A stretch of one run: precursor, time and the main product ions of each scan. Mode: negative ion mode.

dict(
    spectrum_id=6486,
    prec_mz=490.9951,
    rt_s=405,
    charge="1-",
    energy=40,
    mz=[78.9585, 171.0078, 287.1289, 300.9684, 301.0102, 314.9896, 328.8154, 342.9854, 364.9864, 390.9892, 410.9947, 430.9945, 451.0017, 471.0121],
    h=[62, 40, 39, 62, 65, 43, 35, 34, 60, 54, 49, 66, 98, 100]
)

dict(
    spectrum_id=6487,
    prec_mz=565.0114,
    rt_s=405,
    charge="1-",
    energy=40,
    mz=[64.0584, 88.9931, 89.0240, 112.9856, 157.0121, 215.8190, 273.9749, 292.9881, 300.9977, 341.0078, 465.0075, 485.0052, 525.0099, 545.0109],
    h=[11, 11, 18, 21, 22, 100, 10, 16, 38, 16, 11, 11, 18, 12]
)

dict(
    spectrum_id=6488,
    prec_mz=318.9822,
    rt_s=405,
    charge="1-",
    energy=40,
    mz=[112.9844, 114.9886, 116.9944, 154.9909, 202.9951, 204.9887, 232.9843, 238.9952, 250.9969, 258.9981, 278.9908, 279.0156, 290.9849, 298.9965],
    h=[57, 37, 31, 34, 26, 29, 32, 27, 23, 33, 100, 22, 38, 100]
)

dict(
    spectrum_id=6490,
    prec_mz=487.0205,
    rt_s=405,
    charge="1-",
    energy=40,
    mz=[213.8259, 213.8511, 290.9899, 300.9836, 302.9911, 322.9948, 338.9914, 340.9892, 342.9978, 386.9898, 406.9992, 426.9945, 446.9947, 466.9979],
    h=[100, 12, 12, 26, 18, 13, 13, 11, 14, 13, 23, 22, 27, 28]
)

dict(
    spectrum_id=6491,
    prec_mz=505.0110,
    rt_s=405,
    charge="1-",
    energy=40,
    mz=[112.9854, 164.9284, 174.9573, 232.9157, 301.0062, 340.9893, 360.9927, 376.9895, 380.9988, 424.9924, 444.9968, 464.9969, 485.0121, 505.0122],
    h=[25, 44, 31, 25, 49, 45, 28, 26, 28, 43, 25, 31, 49, 100]
)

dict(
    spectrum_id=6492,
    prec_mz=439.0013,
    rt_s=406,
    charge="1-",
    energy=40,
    mz=[214.0928, 264.9927, 300.9959, 302.9863, 330.9849, 338.9945, 350.9897, 354.9846, 358.9917, 371.2483, 378.9970, 398.9897, 418.9938, 439.0047],
    h=[100, 10, 34, 11, 13, 28, 12, 11, 31, 20, 40, 49, 42, 94]
)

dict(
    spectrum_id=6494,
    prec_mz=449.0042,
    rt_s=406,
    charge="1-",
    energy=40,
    mz=[174.9560, 264.9925, 290.9915, 301.0000, 302.9890, 318.9854, 321.0018, 328.9874, 340.9869, 348.9947, 368.9886, 388.9962, 408.9995, 429.0044],
    h=[20, 23, 35, 63, 30, 26, 33, 19, 26, 33, 61, 71, 74, 100]
)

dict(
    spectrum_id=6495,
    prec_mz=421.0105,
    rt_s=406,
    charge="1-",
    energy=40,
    mz=[120.9619, 148.9561, 213.8516, 213.8775, 264.9912, 284.9363, 301.0047, 312.9948, 314.9898, 320.9996, 340.9928, 360.9897, 380.9893, 400.9976],
    h=[19, 53, 26, 100, 16, 24, 27, 19, 21, 31, 31, 35, 39, 58]
)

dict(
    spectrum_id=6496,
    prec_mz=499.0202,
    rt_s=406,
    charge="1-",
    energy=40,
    mz=[57.0339, 158.9798, 214.1016, 214.1276, 226.9684, 301.0058, 314.9906, 355.0019, 398.9917, 418.9951, 438.9863, 459.0099, 479.0138, 499.0157],
    h=[16, 36, 100, 26, 20, 30, 12, 14, 13, 18, 14, 16, 27, 58]
)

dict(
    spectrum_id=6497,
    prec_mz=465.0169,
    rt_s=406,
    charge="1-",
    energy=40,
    mz=[96.9591, 214.0586, 214.0830, 240.9901, 300.9697, 301.0056, 338.9911, 345.0011, 364.9938, 376.9875, 384.9972, 404.9957, 425.0021, 444.9937],
    h=[61, 12, 100, 14, 13, 15, 11, 16, 22, 12, 24, 31, 31, 40]
)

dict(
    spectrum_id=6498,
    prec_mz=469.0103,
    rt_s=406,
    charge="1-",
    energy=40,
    mz=[112.9857, 214.8991, 214.9248, 264.9931, 284.9982, 300.9889, 302.9903, 340.9871, 348.9973, 368.9919, 388.9937, 408.9902, 428.9942, 448.9974],
    h=[38, 100, 31, 28, 22, 50, 20, 20, 20, 28, 42, 62, 63, 57]
)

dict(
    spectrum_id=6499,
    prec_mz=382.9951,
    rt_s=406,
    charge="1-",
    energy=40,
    mz=[110.9748, 178.9495, 178.9641, 214.8876, 228.9915, 266.9854, 274.9978, 302.9922, 314.9849, 316.9880, 322.9958, 342.9903, 362.9990, 382.9999],
    h=[39, 14, 21, 21, 14, 21, 14, 26, 31, 15, 27, 39, 51, 100]
)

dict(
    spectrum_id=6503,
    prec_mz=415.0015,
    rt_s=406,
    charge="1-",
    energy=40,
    mz=[276.9920, 278.9189, 278.9888, 290.9885, 300.9757, 314.9930, 326.9937, 328.9898, 334.9968, 346.9984, 354.9908, 374.9982, 394.9995, 415.0020],
    h=[10, 10, 12, 12, 13, 17, 24, 18, 18, 14, 37, 44, 44, 100]
)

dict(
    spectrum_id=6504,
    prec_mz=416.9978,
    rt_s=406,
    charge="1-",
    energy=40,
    mz=[240.9921, 273.0006, 288.9883, 290.9846, 300.9873, 309.0015, 326.9928, 328.9906, 336.9890, 349.2050, 356.9885, 376.9952, 396.9911, 417.0015],
    h=[13, 12, 25, 38, 21, 14, 12, 21, 22, 16, 47, 52, 57, 100]
)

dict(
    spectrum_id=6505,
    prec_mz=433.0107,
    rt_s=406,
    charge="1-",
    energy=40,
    mz=[152.9961, 276.9897, 284.9782, 304.9877, 306.9861, 312.9935, 324.9972, 326.9926, 332.9988, 352.9930, 364.9907, 372.9960, 392.9954, 413.0032],
    h=[22, 20, 34, 22, 33, 31, 35, 29, 51, 70, 29, 68, 82, 100]
)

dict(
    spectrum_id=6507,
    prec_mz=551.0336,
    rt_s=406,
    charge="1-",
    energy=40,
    mz=[213.7760, 213.8024, 290.9901, 300.9732, 301.0130, 326.9879, 347.0006, 367.0038, 387.0038, 407.0139, 431.0028, 471.0059, 511.0074, 531.0136],
    h=[100, 39, 11, 21, 14, 16, 10, 17, 10, 10, 10, 14, 14, 18]
)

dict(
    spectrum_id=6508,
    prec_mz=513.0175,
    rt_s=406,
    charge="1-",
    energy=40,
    mz=[104.9533, 112.9849, 213.7554, 213.7815, 300.9966, 305.0046, 308.9216, 377.2002, 412.9882, 432.9950, 452.9970, 473.0093, 493.0191, 513.0181],
    h=[16, 35, 100, 21, 39, 10, 13, 12, 14, 11, 21, 25, 27, 47]
)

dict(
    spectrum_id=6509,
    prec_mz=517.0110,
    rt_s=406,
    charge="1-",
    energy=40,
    mz=[174.9566, 214.9333, 231.0799, 300.9765, 301.0101, 348.9941, 350.9888, 388.9955, 416.9868, 437.0105, 456.9957, 477.0018, 497.0158, 517.0174],
    h=[16, 100, 9, 14, 11, 9, 9, 11, 11, 8, 14, 22, 25, 48]
)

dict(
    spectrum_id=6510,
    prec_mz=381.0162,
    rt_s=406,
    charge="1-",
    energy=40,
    mz=[180.9911, 214.9008, 214.9403, 252.9925, 264.9945, 266.9910, 273.0001, 290.9850, 300.9973, 312.9946, 313.2385, 321.0021, 340.9923, 360.9981],
    h=[20, 18, 23, 15, 17, 17, 17, 31, 32, 14, 46, 45, 100, 75]
)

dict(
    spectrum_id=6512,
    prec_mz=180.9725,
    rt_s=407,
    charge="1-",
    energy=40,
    mz=[59.0127, 71.0126, 89.0232, 101.0232, 112.9845],
    h=[4, 4, 4, 4, 100]
)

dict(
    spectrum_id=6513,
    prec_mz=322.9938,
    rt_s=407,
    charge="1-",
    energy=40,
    mz=[116.9960, 166.9941, 214.9949, 216.9891, 232.9848, 234.9996, 242.9897, 252.9942, 254.9901, 262.9929, 282.9853, 283.0140, 300.9944, 302.9928],
    h=[15, 16, 19, 59, 11, 25, 12, 15, 33, 33, 66, 28, 22, 100]
)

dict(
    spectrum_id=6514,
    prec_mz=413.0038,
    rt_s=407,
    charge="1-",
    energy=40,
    mz=[168.9887, 215.9012, 215.9277, 264.9940, 278.9903, 300.9921, 306.9809, 312.9944, 332.9962, 352.9938, 368.9825, 372.9992, 392.9960, 413.0045],
    h=[27, 15, 32, 15, 13, 14, 21, 22, 26, 46, 18, 42, 51, 100]
)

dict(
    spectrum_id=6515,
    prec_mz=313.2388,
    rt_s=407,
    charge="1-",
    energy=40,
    mz=[174.9573, 176.9605, 178.9944, 206.9885, 214.8012, 214.8265, 216.9915, 244.9824, 252.9923, 264.9880, 272.9980, 292.9895, 295.2303, 313.2386],
    h=[4, 5, 6, 3, 4, 16, 4, 8, 12, 10, 19, 12, 6, 100]
)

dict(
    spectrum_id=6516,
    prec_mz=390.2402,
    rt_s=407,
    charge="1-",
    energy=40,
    mz=[100.0764, 175.0142, 232.0880, 248.1041, 300.9867, 305.1739, 350.0000, 372.2299, 390.2402],
    h=[2, 9, 1, 7, 3, 5, 1, 7, 100]
)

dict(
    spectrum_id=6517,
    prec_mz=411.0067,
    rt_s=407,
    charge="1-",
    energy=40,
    mz=[214.1705, 262.9962, 264.9930, 266.9885, 300.9911, 302.9920, 304.9893, 322.9979, 330.9901, 343.2500, 350.9866, 362.9962, 370.9922, 391.0008],
    h=[100, 10, 21, 11, 37, 49, 12, 23, 43, 14, 81, 10, 65, 68]
)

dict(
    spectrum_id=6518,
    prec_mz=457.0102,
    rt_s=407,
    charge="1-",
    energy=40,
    mz=[264.9943, 288.9921, 290.9915, 301.0049, 316.9851, 326.9895, 328.9889, 336.9918, 357.0025, 376.9933, 397.0006, 416.9988, 436.9994, 457.0080],
    h=[15, 15, 23, 23, 11, 17, 13, 17, 24, 52, 46, 58, 58, 100]
)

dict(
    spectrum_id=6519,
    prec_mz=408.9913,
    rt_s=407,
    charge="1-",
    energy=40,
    mz=[213.7673, 213.7923, 252.9924, 264.9908, 300.9911, 302.9846, 304.9847, 308.9967, 320.9977, 328.9939, 340.9884, 348.9976, 368.9901, 388.9941],
    h=[100, 13, 20, 13, 53, 36, 12, 13, 12, 27, 25, 25, 47, 69]
)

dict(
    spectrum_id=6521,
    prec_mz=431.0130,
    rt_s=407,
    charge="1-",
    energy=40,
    mz=[130.9839, 158.9776, 226.9693, 247.0021, 283.0007, 302.9936, 314.9926, 330.9900, 340.9864, 342.9898, 350.9941, 370.9997, 390.9958, 411.0028],
    h=[28, 71, 38, 21, 29, 44, 35, 36, 25, 34, 75, 76, 100, 97]
)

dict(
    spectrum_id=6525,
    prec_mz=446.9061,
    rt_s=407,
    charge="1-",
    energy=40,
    mz=[118.9665, 146.9603, 174.9554, 214.2531, 242.9435, 310.9323, 338.9940, 366.9893, 386.9967, 406.9955, 427.0028],
    h=[3, 45, 100, 4, 48, 7, 4, 4, 6, 5, 6]
)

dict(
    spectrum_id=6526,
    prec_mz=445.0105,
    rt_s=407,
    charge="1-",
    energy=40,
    mz=[104.9527, 110.9754, 112.9845, 240.9341, 273.1517, 288.9908, 300.9893, 324.9951, 364.9949, 376.9895, 377.2005, 384.9889, 404.9957, 425.0071],
    h=[60, 28, 72, 39, 42, 25, 56, 28, 77, 26, 37, 82, 85, 100]
)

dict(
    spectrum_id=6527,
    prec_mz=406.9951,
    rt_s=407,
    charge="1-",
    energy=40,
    mz=[240.9920, 250.9941, 252.9909, 290.9863, 300.9657, 301.0076, 302.9889, 307.0009, 318.9871, 326.9930, 338.9885, 346.9965, 366.9932, 387.0002],
    h=[26, 21, 23, 60, 20, 39, 21, 19, 38, 80, 22, 80, 100, 99]
)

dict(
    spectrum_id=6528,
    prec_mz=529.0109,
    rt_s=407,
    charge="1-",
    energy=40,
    mz=[213.9092, 213.9353, 257.1825, 300.9810, 380.9945, 382.9981, 386.9987, 414.8037, 428.9904, 448.9965, 488.9993, 506.7203, 509.0074, 517.7317],
    h=[78, 100, 11, 36, 13, 12, 12, 12, 13, 16, 17, 11, 21, 13]
)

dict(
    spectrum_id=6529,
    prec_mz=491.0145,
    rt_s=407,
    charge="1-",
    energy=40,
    mz=[217.2537, 287.1305, 301.0016, 314.9916, 355.1200, 362.9967, 364.9875, 366.9851, 390.9868, 411.0026, 430.9995, 451.0012, 470.9985, 491.0117],
    h=[59, 12, 18, 19, 13, 12, 19, 14, 12, 28, 30, 37, 43, 100]
)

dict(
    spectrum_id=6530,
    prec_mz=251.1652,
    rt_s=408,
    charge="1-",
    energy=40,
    mz=[112.9845, 114.9888, 116.9961, 182.9896, 190.9915, 202.9932, 210.9997, 213.8513, 213.8771, 223.1702, 230.9893, 231.0095, 233.1536, 251.1653],
    h=[15, 15, 7, 7, 11, 15, 13, 8, 29, 13, 9, 19, 11, 100]
)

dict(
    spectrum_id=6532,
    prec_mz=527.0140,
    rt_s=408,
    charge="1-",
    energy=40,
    mz=[70.9322, 89.0236, 300.9878, 302.9896, 342.9821, 426.9989, 436.2762, 446.9905, 466.9982, 487.0004, 507.0176, 527.0173],
    h=[13, 15, 30, 20, 17, 27, 17, 16, 22, 47, 57, 100]
)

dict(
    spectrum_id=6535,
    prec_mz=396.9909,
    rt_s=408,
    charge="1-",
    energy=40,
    mz=[216.2489, 240.9886, 268.9856, 288.9935, 290.9857, 300.9938, 306.9857, 309.0000, 316.9922, 328.9896, 329.2363, 336.9978, 356.9874, 376.9940],
    h=[63, 33, 15, 31, 79, 25, 23, 22, 26, 35, 15, 45, 100, 96]
)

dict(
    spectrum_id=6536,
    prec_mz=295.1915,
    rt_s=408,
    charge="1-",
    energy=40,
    mz=[130.9826, 158.9777, 215.1107, 226.9683, 226.9954, 227.1651, 228.9889, 249.1478, 251.2015, 254.9900, 266.9860, 274.9981, 277.1824, 295.1919],
    h=[26, 42, 18, 8, 8, 13, 13, 9, 31, 9, 15, 12, 9, 100]
)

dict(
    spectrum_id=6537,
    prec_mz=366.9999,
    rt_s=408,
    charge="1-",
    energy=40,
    mz=[215.0884, 238.9949, 240.9888, 259.0005, 276.9929, 278.9912, 286.9983, 290.9913, 298.9960, 301.0075, 306.9876, 321.3204, 326.9934, 346.9914],
    h=[77, 16, 48, 15, 20, 33, 23, 22, 17, 16, 73, 25, 95, 100]
)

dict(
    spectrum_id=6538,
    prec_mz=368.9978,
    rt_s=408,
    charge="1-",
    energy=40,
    mz=[164.9268, 168.9887, 174.9576, 204.9913, 215.9934, 218.9864, 232.9174, 252.9919, 288.9942, 300.9910, 302.9914, 308.9956, 328.9920, 348.9974],
    h=[47, 100, 17, 16, 40, 24, 13, 16, 24, 24, 12, 25, 53, 56]
)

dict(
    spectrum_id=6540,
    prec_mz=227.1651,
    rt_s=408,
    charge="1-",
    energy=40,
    mz=[86.9935, 102.9874, 114.9875, 130.9827, 140.9952, 142.9917, 158.9778, 163.0000, 178.9920, 181.0733, 187.0011, 206.9896, 213.9625, 227.1651],
    h=[7, 9, 12, 61, 12, 11, 76, 7, 26, 6, 7, 20, 32, 100]
)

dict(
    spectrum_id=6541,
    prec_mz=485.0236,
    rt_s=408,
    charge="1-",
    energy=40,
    mz=[252.9915, 288.9940, 290.9903, 300.9713, 336.9955, 338.9891, 340.9907, 376.9890, 378.9912, 384.9985, 404.9849, 425.0000, 445.0028, 465.0049],
    h=[36, 43, 44, 63, 31, 31, 55, 33, 34, 33, 41, 62, 87, 100]
)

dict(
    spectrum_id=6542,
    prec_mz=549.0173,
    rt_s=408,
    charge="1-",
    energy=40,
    mz=[68.9950, 74.9262, 112.9854, 301.0013, 385.0009, 405.0049, 428.9885, 448.9967, 468.9984, 489.0153, 494.2428, 509.0088, 529.0049],
    h=[19, 18, 25, 100, 22, 23, 23, 21, 37, 27, 22, 38, 25]
)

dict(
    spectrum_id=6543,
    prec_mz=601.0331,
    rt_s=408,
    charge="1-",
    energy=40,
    mz=[125.0978, 261.1384, 300.9935, 346.6841],
    h=[59, 33, 100, 34]
)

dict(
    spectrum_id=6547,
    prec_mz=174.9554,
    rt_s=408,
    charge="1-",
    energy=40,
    mz=[118.9652, 146.9603, 160.9760, 174.9555],
    h=[32, 100, 3, 17]
)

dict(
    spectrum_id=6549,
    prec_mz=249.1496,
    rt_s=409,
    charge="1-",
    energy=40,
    mz=[112.9845, 180.9725, 228.9885, 249.1493],
    h=[100, 4, 3, 6]
)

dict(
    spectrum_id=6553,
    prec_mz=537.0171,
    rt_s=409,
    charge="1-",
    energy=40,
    mz=[54.9703, 68.9949, 112.9860, 204.1833, 248.9633, 264.9930, 289.1331, 300.9880, 352.9877, 372.9932, 437.0031, 477.0069, 497.0181, 517.0055],
    h=[27, 30, 100, 27, 52, 31, 29, 88, 43, 47, 42, 47, 79, 47]
)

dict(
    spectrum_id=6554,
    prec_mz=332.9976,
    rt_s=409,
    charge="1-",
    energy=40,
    mz=[112.9857, 116.9955, 135.0817, 216.9892, 252.9931, 264.9883, 265.1464, 266.9864, 272.9998, 277.1840, 285.0008, 292.9911, 304.9836, 312.9974],
    h=[35, 17, 23, 49, 30, 66, 53, 100, 35, 16, 30, 47, 16, 79]
)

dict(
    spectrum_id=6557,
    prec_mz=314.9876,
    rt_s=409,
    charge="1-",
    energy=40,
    mz=[110.9747, 178.9503, 178.9943, 216.9051, 216.9882, 226.9959, 228.9891, 244.9833, 246.9997, 248.9983, 266.9857, 274.9923, 294.9863, 300.9999],
    h=[39, 15, 14, 32, 18, 15, 38, 18, 17, 8, 100, 18, 79, 9]
)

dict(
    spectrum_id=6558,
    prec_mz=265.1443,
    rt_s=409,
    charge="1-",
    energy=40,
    mz=[59.0130, 96.9590, 112.9856, 128.9959, 178.9917, 197.0045, 197.1568, 213.9503, 213.9767, 216.9888, 221.1193, 221.1544, 224.9995, 244.9823],
    h=[6, 76, 6, 6, 20, 6, 5, 18, 12, 49, 4, 100, 7, 41]
)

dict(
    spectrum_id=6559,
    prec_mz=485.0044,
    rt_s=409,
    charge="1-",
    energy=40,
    mz=[215.2076, 290.9902, 300.9756, 301.0086, 318.9857, 326.9914, 340.9860, 357.0030, 376.9927, 385.0019, 404.9907, 425.0014, 445.0004, 465.0101],
    h=[100, 15, 13, 14, 14, 14, 16, 15, 14, 14, 20, 29, 38, 41]
)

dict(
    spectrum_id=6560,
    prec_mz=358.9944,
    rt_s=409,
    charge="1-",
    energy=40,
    mz=[112.9856, 129.0160, 214.2408, 214.2676, 240.9931, 252.9924, 268.9893, 271.0024, 290.9855, 292.9912, 298.9991, 301.0107, 318.9874, 338.9946],
    h=[21, 14, 43, 48, 21, 18, 24, 19, 100, 19, 20, 16, 82, 98]
)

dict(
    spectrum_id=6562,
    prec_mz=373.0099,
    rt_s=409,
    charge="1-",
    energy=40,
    mz=[146.9601, 174.9550, 192.9917, 208.9763, 216.9888, 225.0081, 264.9930, 266.9870, 292.9897, 304.9131, 312.9895, 332.9971, 352.9955, 357.0144],
    h=[29, 44, 18, 35, 23, 50, 22, 57, 27, 31, 36, 46, 60, 100]
)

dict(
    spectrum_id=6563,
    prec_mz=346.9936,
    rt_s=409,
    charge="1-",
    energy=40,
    mz=[213.9615, 213.9878, 238.9961, 240.9894, 258.9995, 276.9915, 278.9903, 280.9857, 286.9954, 298.9982, 301.0064, 306.9867, 326.9936, 346.9920],
    h=[15, 26, 8, 19, 5, 5, 21, 5, 5, 8, 8, 42, 40, 100]
)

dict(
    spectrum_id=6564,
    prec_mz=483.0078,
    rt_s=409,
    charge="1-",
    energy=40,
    mz=[290.9894, 301.0030, 314.9907, 318.9832, 326.9917, 354.9872, 358.9951, 362.9926, 382.9977, 402.9913, 422.9985, 443.0027, 463.0110, 483.0137],
    h=[20, 38, 23, 20, 16, 19, 16, 18, 18, 25, 42, 40, 57, 100]
)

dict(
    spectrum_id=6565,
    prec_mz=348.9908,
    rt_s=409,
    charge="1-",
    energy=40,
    mz=[146.9866, 162.0697, 171.1032, 177.0936, 180.9912, 240.9882, 242.9863, 252.9930, 268.9886, 282.9843, 288.9952, 300.9928, 308.9957, 328.9918],
    h=[55, 19, 15, 13, 29, 32, 40, 19, 31, 20, 69, 35, 53, 100]
)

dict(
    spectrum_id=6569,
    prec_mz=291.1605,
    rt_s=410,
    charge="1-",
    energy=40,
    mz=[112.9843, 160.0901, 202.9925, 204.9889, 205.1592, 219.1751, 235.1703, 240.9889, 245.1551, 250.9917, 263.1653, 270.9825, 271.0082, 291.1642],
    h=[8, 6, 7, 13, 7, 11, 11, 7, 6, 12, 70, 7, 9, 100]
)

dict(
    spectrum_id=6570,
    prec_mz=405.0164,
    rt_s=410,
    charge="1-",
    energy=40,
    mz=[68.9949, 218.1571, 240.9915, 260.9990, 266.9891, 276.9899, 278.9865, 296.9968, 300.9934, 304.9881, 324.9901, 344.9921, 364.9928, 384.9977],
    h=[19, 57, 24, 18, 19, 17, 38, 18, 22, 29, 49, 45, 100, 77]
)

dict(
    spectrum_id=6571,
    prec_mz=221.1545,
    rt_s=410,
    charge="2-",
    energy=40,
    mz=[59.0130, 62.5106, 104.9959, 152.9974, 154.9917, 170.9879, 173.0035, 180.9928, 192.9894, 200.9968, 206.0237, 221.1544, 300.9682, 301.0110],
    h=[5, 5, 6, 5, 56, 4, 5, 6, 11, 12, 4, 100, 5, 7]
)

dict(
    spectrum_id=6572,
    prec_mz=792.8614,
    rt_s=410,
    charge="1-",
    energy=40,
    mz=[78.9593, 181.8376, 300.9669, 301.0088, 587.5729, 592.2031, 600.6619, 724.7947],
    h=[26, 31, 69, 100, 31, 36, 39, 32]
)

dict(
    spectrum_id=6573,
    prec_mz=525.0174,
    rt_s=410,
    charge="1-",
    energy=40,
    mz=[107.1376, 112.9856, 174.9571, 206.0454, 300.9957, 304.0988, 337.0070, 351.8819, 356.9966, 424.9971, 444.9951, 464.9964, 485.0043, 505.0058],
    h=[17, 19, 23, 19, 100, 17, 18, 17, 19, 23, 31, 38, 32, 51]
)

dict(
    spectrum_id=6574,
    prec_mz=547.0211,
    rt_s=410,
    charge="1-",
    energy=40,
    mz=[59.0131, 291.1380, 300.9842, 314.9894, 334.3230, 341.0116, 342.9842, 466.9882, 477.4571, 487.0025, 507.0036, 527.0137, 547.0246],
    h=[25, 15, 100, 22, 17, 19, 23, 28, 21, 27, 23, 34, 53]
)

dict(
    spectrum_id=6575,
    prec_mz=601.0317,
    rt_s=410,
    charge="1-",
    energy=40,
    mz=[214.0356, 214.0621, 300.9804, 301.0195],
    h=[99, 100, 49, 24]
)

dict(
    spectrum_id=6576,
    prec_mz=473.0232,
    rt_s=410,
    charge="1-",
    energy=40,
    mz=[213.9938, 214.0342, 214.0739, 214.1060, 276.9949, 301.0021, 304.9892, 328.9869, 364.9898, 372.9962, 392.9874, 412.9976, 433.0044, 452.9947],
    h=[24, 93, 47, 24, 28, 30, 23, 28, 51, 25, 70, 68, 86, 100]
)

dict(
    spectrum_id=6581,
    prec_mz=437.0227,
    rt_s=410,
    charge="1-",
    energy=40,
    mz=[164.9264, 174.9574, 232.9182, 252.9920, 288.9916, 290.9846, 300.9895, 326.9917, 336.9965, 343.1033, 356.9935, 376.9859, 396.9908, 416.9973],
    h=[63, 39, 32, 30, 27, 57, 53, 38, 36, 37, 73, 85, 100, 85]
)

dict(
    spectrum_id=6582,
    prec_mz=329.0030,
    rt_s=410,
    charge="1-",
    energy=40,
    mz=[92.9949, 137.0977, 202.9941, 215.1694, 215.1962, 240.9884, 242.9883, 245.1182, 260.9991, 268.9825, 288.9892, 300.9882, 308.9971, 329.0039],
    h=[6, 9, 10, 18, 17, 35, 10, 8, 8, 30, 44, 11, 48, 100]
)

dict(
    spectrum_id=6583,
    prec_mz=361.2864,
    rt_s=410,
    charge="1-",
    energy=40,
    mz=[89.0231, 157.0113, 214.9904, 215.0158, 245.1903, 247.2071, 252.9878, 254.9857, 272.9947, 280.9825, 300.9967, 320.9976, 340.9940, 361.2861],
    h=[25, 26, 14, 22, 14, 42, 28, 15, 15, 21, 47, 37, 48, 100]
)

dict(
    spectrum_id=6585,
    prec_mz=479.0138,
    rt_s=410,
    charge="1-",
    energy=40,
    mz=[180.2108, 214.1247, 240.9926, 264.9915, 300.9797, 302.9868, 333.0013, 350.9923, 352.9868, 370.9988, 398.9968, 419.0004, 439.0037, 458.9970],
    h=[7, 100, 7, 8, 22, 9, 6, 15, 9, 7, 19, 19, 23, 32]
)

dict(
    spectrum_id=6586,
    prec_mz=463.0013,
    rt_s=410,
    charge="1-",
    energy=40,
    mz=[102.9486, 146.9392, 190.9301, 215.2469, 300.9791, 314.9900, 322.9984, 342.9872, 356.9838, 362.9969, 383.0022, 402.9901, 423.0013, 442.9944],
    h=[26, 24, 28, 100, 22, 15, 15, 14, 13, 28, 30, 39, 48, 42]
)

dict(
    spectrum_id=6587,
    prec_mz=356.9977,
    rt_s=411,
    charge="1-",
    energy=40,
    mz=[94.9801, 192.9914, 215.2096, 215.2482, 240.9886, 266.9899, 268.9880, 276.9941, 288.9883, 290.9861, 292.9866, 296.9964, 316.9905, 336.9977],
    h=[22, 21, 19, 29, 36, 28, 28, 31, 50, 39, 26, 54, 100, 79]
)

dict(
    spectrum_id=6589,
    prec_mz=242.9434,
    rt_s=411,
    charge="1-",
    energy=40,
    mz=[118.9652, 146.9603, 174.9554],
    h=[16, 73, 100]
)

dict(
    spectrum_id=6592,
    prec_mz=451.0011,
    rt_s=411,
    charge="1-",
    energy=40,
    mz=[110.9745, 178.9492, 178.9649, 215.1718, 215.1982, 228.9904, 314.9879, 342.9879, 350.9910, 370.9935, 390.9946, 410.9997, 431.0044, 451.0071],
    h=[38, 17, 21, 40, 48, 11, 16, 24, 22, 36, 50, 39, 43, 100]
)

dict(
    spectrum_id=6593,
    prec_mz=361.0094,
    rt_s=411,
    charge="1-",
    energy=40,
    mz=[89.0232, 157.0109, 214.1450, 245.1936, 247.2061, 252.9881, 254.9852, 272.9995, 280.9878, 290.9911, 300.9962, 320.9962, 340.9941, 361.0050],
    h=[30, 28, 52, 11, 37, 31, 20, 18, 17, 12, 59, 33, 50, 100]
)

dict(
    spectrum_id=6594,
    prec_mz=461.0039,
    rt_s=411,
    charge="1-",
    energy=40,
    mz=[276.9944, 297.0009, 300.9739, 301.0154, 302.9899, 312.9930, 314.9899, 352.9865, 360.9939, 380.9859, 400.9970, 420.9998, 441.0029, 460.9976],
    h=[10, 12, 20, 21, 9, 13, 14, 14, 10, 20, 38, 38, 39, 100]
)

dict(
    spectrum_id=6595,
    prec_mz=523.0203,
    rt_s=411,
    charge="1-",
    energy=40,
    mz=[87.8729, 112.9841, 114.9896, 248.9617, 300.9796, 374.9893, 398.9901, 402.9940, 422.9954, 443.0202, 463.0050, 482.9961, 503.0040, 523.0176],
    h=[21, 100, 38, 30, 54, 26, 25, 26, 40, 24, 48, 30, 44, 99]
)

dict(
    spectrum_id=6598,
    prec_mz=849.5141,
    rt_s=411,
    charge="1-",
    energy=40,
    mz=[62.5300, 78.9583, 103.8442, 152.4412, 161.3042, 221.6694, 221.6901, 279.2363, 300.9886, 391.5049],
    h=[20, 25, 20, 22, 23, 30, 40, 31, 100, 24]
)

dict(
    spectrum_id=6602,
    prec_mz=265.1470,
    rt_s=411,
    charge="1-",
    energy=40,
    mz=[96.9589, 112.9858, 116.9958, 176.9980, 178.9918, 197.0042, 214.9954, 216.9890, 217.7625, 217.7880, 221.1543, 224.9977, 244.9876, 265.1471],
    h=[61, 6, 3, 4, 18, 4, 4, 36, 3, 9, 36, 7, 31, 100]
)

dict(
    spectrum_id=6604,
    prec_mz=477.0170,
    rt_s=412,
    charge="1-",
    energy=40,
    mz=[78.9583, 214.0196, 214.0456, 300.9969, 302.9914, 309.0027, 318.2855, 340.9868, 356.9974, 376.9989, 396.9990, 416.9996, 437.0019, 457.0092],
    h=[15, 59, 100, 50, 16, 14, 12, 15, 17, 22, 20, 46, 35, 31]
)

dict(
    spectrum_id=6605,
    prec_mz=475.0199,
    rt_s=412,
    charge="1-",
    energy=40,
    mz=[191.1268, 213.7803, 213.8058, 276.9922, 300.9892, 326.9892, 354.9823, 373.6576, 374.9967, 395.0017, 414.9873, 435.0020, 455.0013, 459.7740],
    h=[8, 33, 100, 10, 45, 12, 15, 8, 34, 25, 36, 35, 44, 8]
)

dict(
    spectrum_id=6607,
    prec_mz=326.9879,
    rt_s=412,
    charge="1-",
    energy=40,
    mz=[102.9477, 116.9955, 146.9378, 190.9277, 214.1508, 238.9958, 240.9881, 247.0033, 259.0011, 259.1949, 278.9908, 286.9983, 300.9818, 306.9873],
    h=[66, 13, 75, 51, 100, 22, 40, 20, 15, 24, 51, 23, 31, 84]
)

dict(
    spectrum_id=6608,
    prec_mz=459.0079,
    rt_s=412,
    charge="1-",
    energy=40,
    mz=[213.8388, 213.8647, 264.9923, 266.9885, 300.9674, 301.0094, 350.9936, 358.9920, 370.9970, 378.9949, 399.0031, 419.0093, 439.0055, 459.0078],
    h=[100, 28, 12, 9, 13, 20, 9, 16, 14, 21, 24, 20, 35, 77]
)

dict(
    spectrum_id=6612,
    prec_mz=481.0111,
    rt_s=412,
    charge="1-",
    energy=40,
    mz=[214.9354, 215.0001, 255.2367, 287.2625, 289.2755, 300.9708, 301.0099, 314.9920, 380.9888, 400.9932, 421.0053, 440.9969, 461.0037, 481.0042],
    h=[100, 8, 24, 8, 8, 15, 18, 11, 13, 24, 16, 32, 30, 65]
)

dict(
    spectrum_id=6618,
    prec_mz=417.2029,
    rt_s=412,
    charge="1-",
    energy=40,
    mz=[102.9557, 240.9907, 288.9949, 290.9857, 300.9973, 313.2443, 316.9904, 326.9897, 328.9915, 336.9969, 356.9911, 371.1979, 376.9956, 397.0014],
    h=[44, 17, 30, 65, 31, 34, 30, 20, 38, 43, 73, 41, 100, 94]
)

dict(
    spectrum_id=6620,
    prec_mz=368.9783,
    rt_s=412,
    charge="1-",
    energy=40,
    mz=[136.9332, 164.9266, 168.9908, 174.9575, 204.9913, 215.0515, 215.0896, 232.9183, 252.9930, 288.9950, 300.9906, 308.9983, 328.9922, 348.9982],
    h=[30, 91, 33, 26, 21, 25, 33, 34, 27, 41, 38, 30, 100, 93]
)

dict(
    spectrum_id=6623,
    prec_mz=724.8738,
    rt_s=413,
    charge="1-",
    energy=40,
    mz=[51.6332, 62.4739, 70.1579, 151.4275, 151.5778, 156.8159, 171.3669, 229.7059, 300.9682, 301.0101],
    h=[36, 65, 31, 30, 28, 38, 33, 33, 79, 100]
)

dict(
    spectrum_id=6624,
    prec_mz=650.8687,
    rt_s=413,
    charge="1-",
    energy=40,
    mz=[53.9082, 99.8732, 146.9608, 174.9566, 216.2078, 216.2334, 279.0186, 301.0027, 334.7697],
    h=[13, 13, 21, 30, 100, 48, 15, 30, 17]
)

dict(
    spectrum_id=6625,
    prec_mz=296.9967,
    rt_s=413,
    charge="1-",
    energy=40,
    mz=[92.9278, 132.9813, 149.0091, 160.9773, 190.9945, 209.0042, 228.9889, 229.1805, 236.9992, 248.9960, 256.9880, 264.9859, 276.9892, 279.2007],
    h=[13, 13, 27, 19, 16, 8, 73, 24, 8, 45, 70, 9, 100, 7]
)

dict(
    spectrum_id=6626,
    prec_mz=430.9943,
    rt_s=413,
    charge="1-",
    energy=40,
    mz=[130.9840, 158.9777, 216.8974, 216.9239, 226.9666, 228.9911, 266.9884, 283.0012, 302.9916, 330.9867, 350.9932, 370.9904, 390.9962, 411.0025],
    h=[35, 83, 63, 33, 50, 25, 24, 34, 40, 30, 67, 59, 100, 74]
)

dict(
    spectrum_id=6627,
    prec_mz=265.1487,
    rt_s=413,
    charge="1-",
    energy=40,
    mz=[96.9590, 112.9845, 178.9922, 194.9890, 197.0041, 204.9915, 215.2742, 216.9890, 221.1545, 225.0000, 237.1166, 244.9875, 245.0123, 265.1473],
    h=[65, 8, 17, 3, 3, 3, 3, 31, 15, 6, 3, 27, 4, 100]
)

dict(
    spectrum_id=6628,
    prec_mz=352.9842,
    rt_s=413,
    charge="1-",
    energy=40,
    mz=[78.9579, 120.9623, 148.9562, 213.8515, 216.9451, 216.9885, 264.9877, 266.9857, 285.1261, 292.9912, 300.9936, 304.9896, 312.9966, 332.9872],
    h=[100, 10, 27, 47, 15, 14, 18, 38, 57, 12, 14, 11, 21, 38]
)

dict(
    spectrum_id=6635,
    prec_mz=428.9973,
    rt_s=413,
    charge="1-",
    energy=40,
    mz=[89.0240, 157.0126, 213.9180, 213.9428, 290.9891, 300.9991, 302.9911, 321.0010, 340.9895, 348.9989, 368.9885, 388.9946, 408.9909, 428.9937],
    h=[20, 20, 13, 74, 9, 31, 21, 14, 19, 19, 33, 38, 49, 100]
)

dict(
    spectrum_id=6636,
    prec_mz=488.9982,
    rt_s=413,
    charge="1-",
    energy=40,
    mz=[120.9617, 148.9560, 213.9719, 213.9971, 216.9455, 284.9352, 300.9838, 312.9930, 388.9955, 408.9950, 428.9958, 449.0012, 469.0068, 488.9986],
    h=[13, 48, 100, 12, 10, 21, 26, 12, 25, 16, 25, 21, 30, 63]
)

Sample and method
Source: Triticum aestivum
Instrument: Thermo Q Exactive HF-X Orbitrap
Preparation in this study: Grains (100 mg) ground in liquid nitrogen, extracted with 80% methanol, diluted to 53% methanol. Hypersil Gold C18 column, 12-min gradient, Q Exactive HF-X, positive and negative polarity.
Extract: 80% methanol
Strain: Zhengmai 7698
Material: grain
Method: negative polarity, C18
Sample: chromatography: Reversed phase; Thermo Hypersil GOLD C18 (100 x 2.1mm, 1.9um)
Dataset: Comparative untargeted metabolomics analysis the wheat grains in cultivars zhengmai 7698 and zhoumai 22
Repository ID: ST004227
